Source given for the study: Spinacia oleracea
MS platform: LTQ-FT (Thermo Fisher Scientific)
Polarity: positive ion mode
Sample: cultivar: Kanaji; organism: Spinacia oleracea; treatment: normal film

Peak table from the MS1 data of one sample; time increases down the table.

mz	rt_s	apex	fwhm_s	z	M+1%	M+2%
789.711	2236	9.3e3	20	-	-	-
810.358	2236	8.1e3	10	-	-	-
963.297	2238	1.5e4	23	-	-	-
963.547	2238	1.1e4	29	-	-	-
1105.578	2238	8.1e3	8	-	-	-
1381.955	2238	7.2e3	16	-	-	-
438.262	2238	7.1e3	8	-	-	-
690.994	2240	1.4e4	18	-	-	-
614.222	2240	1.4e4	14	-	-	-
789.702	2240	9.9e3	18	-	-	-
1241.539	2240	8.5e3	51	1	74	-
460.667	2240	7.4e3	10	-	-	-
382.030	2240	7.0e3	55	-	-	-
350.117	2243	1.9e4	43	-	-	-
691.027	2243	1.5e4	12	-	-	-
614.248	2243	1.2e4	12	-	-	-
1095.568	2243	7.1e3	12	-	-	-
552.824	2245	1.1e4	10	-	-	-
963.797	2245	8.2e3	37	-	-	-
502.567	2245	7.9e3	12	-	-	-
1105.608	2245	7.7e3	16	-	-	-
394.877	2245	7.0e3	12	-	-	-
921.343	2247	7.9e3	18	-	-	-
541.614	2247	7.1e3	31	-	-	-
364.321	2249	2.1e4	6	1	29	-
691.014	2249	1.4e4	20	-	-	-
614.231	2249	1.3e4	14	-	-	-
308.001	2249	1.2e4	18	-	-	-
425.241	2249	8.2e3	12	-	-	-
394.868	2249	8.0e3	16	-	-	-
502.555	2249	7.1e3	10	-	-	-
426.262	2253	1.3e4	10	-	-	-
615.405	2255	2.1e4	20	1	36	-
552.819	2255	1.1e4	8	-	-	-
614.258	2259	1.0e4	10	-	-	-
789.754	2259	8.4e3	12	-	-	-
425.254	2259	7.3e3	16	-	-	-
921.367	2259	7.0e3	18	-	-	-
691.030	2261	1.3e4	18	-	-	-
552.828	2261	1.1e4	18	-	-	-
614.271	2263	8.8e3	16	-	-	-
552.846	2263	7.2e3	16	-	-	-
789.744	2265	9.3e3	14	-	-	-
381.036	2265	9.2e3	93	-	-	-
963.297	2267	7.8e3	10	-	-	-
394.862	2269	9.6e3	17	-	-	-
690.996	2271	1.4e4	18	-	-	-
614.223	2271	1.3e4	17	-	-	-
502.549	2271	8.4e3	13	-	-	-
425.236	2271	8.2e3	11	-	-	-
460.671	2271	7.8e3	18	-	-	-
789.707	2275	1.3e4	18	-	-	-
552.801	2275	1.2e4	15	-	-	-
921.322	2275	8.7e3	14	-	-	-
614.236	2277	1.6e4	30	-	-	-
1105.600	2277	1.0e4	30	-	-	-
812.420	2277	9.9e3	50	-	-	-
425.244	2277	8.8e3	38	-	-	-
502.561	2277	8.7e3	24	-	-	-
368.546	2277	7.0e3	13	-	-	-
238.138	2278	2.2e4	7	-	-	-
158.762	2278	1.1e4	7	-	-	-
1381.983	2278	9.3e3	26	-	-	-
921.343	2278	8.8e3	32	-	-	-
460.678	2278	8.3e3	22	-	-	-
691.009	2280	1.5e4	22	-	-	-
394.855	2280	8.5e3	12	-	-	-
1048.054	2280	8.4e3	12	2	121	-
1084.554	2280	7.6e3	12	1	57	-
502.540	2280	7.0e3	10	-	-	-
425.228	2280	6.8e3	9	-	-	-
350.117	2282	2.0e4	14	-	-	-
614.232	2282	1.4e4	30	-	-	-
308.001	2282	1.3e4	46	-	-	-
789.722	2282	1.2e4	28	-	-	-
394.867	2282	1.0e4	24	-	-	-
614.242	2285	8.4e3	13	-	-	-
807.382	2287	1.3e4	40	1	50	-
818.414	2287	7.3e3	53	-	-	-
253.086	2287	7.0e3	15	-	-	-
614.251	2289	1.3e4	12	-	-	-
691.031	2289	1.3e4	15	-	-	-
394.878	2289	8.1e3	13	-	-	-
502.570	2289	8.0e3	15	-	-	-
394.860	2293	7.4e3	8	-	-	-
359.077	2295	2.3e4	14	1	23	-
552.813	2295	1.3e4	36	-	-	-
309.998	2295	1.3e4	44	-	-	-
551.854	2295	9.8e3	81	-	-	-
502.559	2295	8.7e3	12	-	-	-
691.014	2297	1.4e4	50	-	-	-
789.728	2297	1.0e4	21	-	-	-
460.680	2297	8.4e3	40	-	-	-
552.816	2299	9.7e3	45	-	-	-
541.282	2301	2.2e4	91	-	-	-
696.418	2303	2.5e4	10	1	26	-
661.381	2303	8.9e3	12	-	-	-
1105.624	2303	7.8e3	22	-	-	-
1382.008	2303	7.6e3	22	-	-	-
469.354	2307	2.2e4	632	1	29	-
541.616	2309	8.5e3	74	-	-	-
552.823	2315	1.2e4	28	-	-	-
425.252	2315	9.2e3	10	-	-	-
394.876	2317	9.6e3	12	-	-	-
460.688	2317	8.1e3	18	-	-	-
502.567	2317	8.1e3	30	-	-	-
1431.454	2317	8.1e3	30	-	-	-
1073.589	2319	9.1e3	31	-	-	-
394.874	2319	7.0e3	42	-	-	-
460.685	2319	6.8e3	34	-	-	-
425.249	2321	7.0e3	32	-	-	-
236.184	2325	2.0e4	25	1	11	-
309.998	2327	1.5e4	20	-	-	-
1074.341	2327	1.3e4	22	-	-	-
789.713	2327	9.1e3	10	-	-	-
691.001	2329	1.2e4	14	-	-	-
552.807	2329	1.0e4	16	-	-	-
452.278	2333	1.3e4	12	-	-	-
1074.092	2333	1.2e4	33	-	-	-
394.859	2333	7.7e3	19	-	-	-
1073.840	2335	1.2e4	30	-	-	-
394.867	2335	8.6e3	16	-	-	-
541.616	2335	7.7e3	49	-	-	-
350.117	2337	2.1e4	91	-	-	-
810.389	2337	1.3e4	217	2	88	-
551.855	2337	1.0e4	85	-	-	-
460.700	2337	6.9e3	21	-	-	-
502.579	2337	6.9e3	23	-	-	-
309.998	2341	1.2e4	23	-	-	-
1105.628	2341	8.9e3	23	-	-	-
394.878	2341	8.8e3	12	-	-	-
425.259	2341	8.0e3	17	-	-	-
691.030	2343	1.3e4	19	-	-	-
614.250	2343	1.3e4	27	-	-	-
552.827	2343	1.1e4	17	-	-	-
425.251	2343	7.8e3	35	-	-	-
308.001	2349	1.4e4	37	-	-	-
517.338	2349	8.3e3	10	1	39	-
460.676	2355	6.8e3	8	-	-	-
309.998	2357	1.3e4	18	-	-	-
614.234	2357	1.3e4	39	-	-	-
789.723	2357	8.1e3	20	-	-	-
502.558	2357	7.6e3	37	-	-	-
541.616	2359	7.0e3	37	-	-	-
762.493	2363	1.1e4	91	-	-	-
470.358	2363	6.9e3	55	-	-	-
1049.815	2365	1.4e4	44	-	-	-
812.421	2365	9.9e3	65	-	-	-
468.309	2367	7.4e3	14	-	-	-
541.282	2369	2.5e4	161	-	-	-
551.353	2369	1.5e4	130	-	-	-
425.244	2373	8.5e3	17	-	-	-
236.184	2375	1.8e4	31	-	-	-
309.998	2375	1.2e4	13	1	26	39
1050.316	2376	9.6e3	34	-	-	-
394.881	2378	7.1e3	35	-	-	-
1050.065	2380	1.8e4	21	-	-	-
691.053	2380	1.2e4	5	-	-	-
614.276	2380	1.0e4	12	-	-	-
259.162	2382	2.0e4	10	2	19	-
552.838	2382	1.4e4	6	-	-	-
394.888	2382	1.2e4	6	-	-	-
425.262	2382	1.0e4	6	-	-	-
368.560	2382	7.7e3	8	-	-	-
1126.603	2383	2.2e4	13	1	57	28
1035.645	2383	2.1e4	10	1	55	19
309.998	2383	1.2e4	8	-	-	-
172.778	2383	1.1e4	8	-	-	-
1069.072	2383	8.1e3	10	2	66	-
1103.323	2385	2.8e4	15	1	13	-
995.613	2385	2.6e4	9	1	48	-
1102.322	2385	1.6e4	15	-	-	-
789.736	2385	1.4e4	6	-	-	-
1476.104	2385	8.5e3	10	-	-	-
236.184	2386	2.0e4	10	-	-	-
614.241	2386	1.7e4	8	-	-	-
552.819	2386	1.6e4	13	-	-	-
308.001	2386	1.4e4	25	-	-	-
1469.428	2386	1.4e4	11	-	-	-
425.248	2386	1.2e4	13	-	-	-
478.284	2386	1.1e4	11	-	-	-
502.563	2386	1.1e4	9	-	-	-
460.683	2386	1.1e4	8	-	-	-
1105.613	2386	9.4e3	19	-	-	-
502.574	2386	8.1e3	33	-	-	-
955.582	2386	7.6e3	10	-	-	-
1049.312	2388	7.4e3	15	-	-	-
1049.564	2389	1.3e4	40	-	-	-
509.288	2389	1.2e4	28	-	-	-
394.894	2389	1.0e4	26	-	-	-
1105.665	2389	8.4e3	20	-	-	-
921.394	2389	8.2e3	12	-	-	-
691.044	2391	1.5e4	13	-	-	-
614.269	2391	1.5e4	12	-	-	-
460.704	2391	8.8e3	9	-	-	-
425.267	2391	8.4e3	16	-	-	-
309.998	2393	1.3e4	59	-	-	-
382.030	2393	8.1e3	88	-	-	-
552.832	2395	9.7e3	21	-	-	-
493.338	2397	1.1e4	10	-	-	-
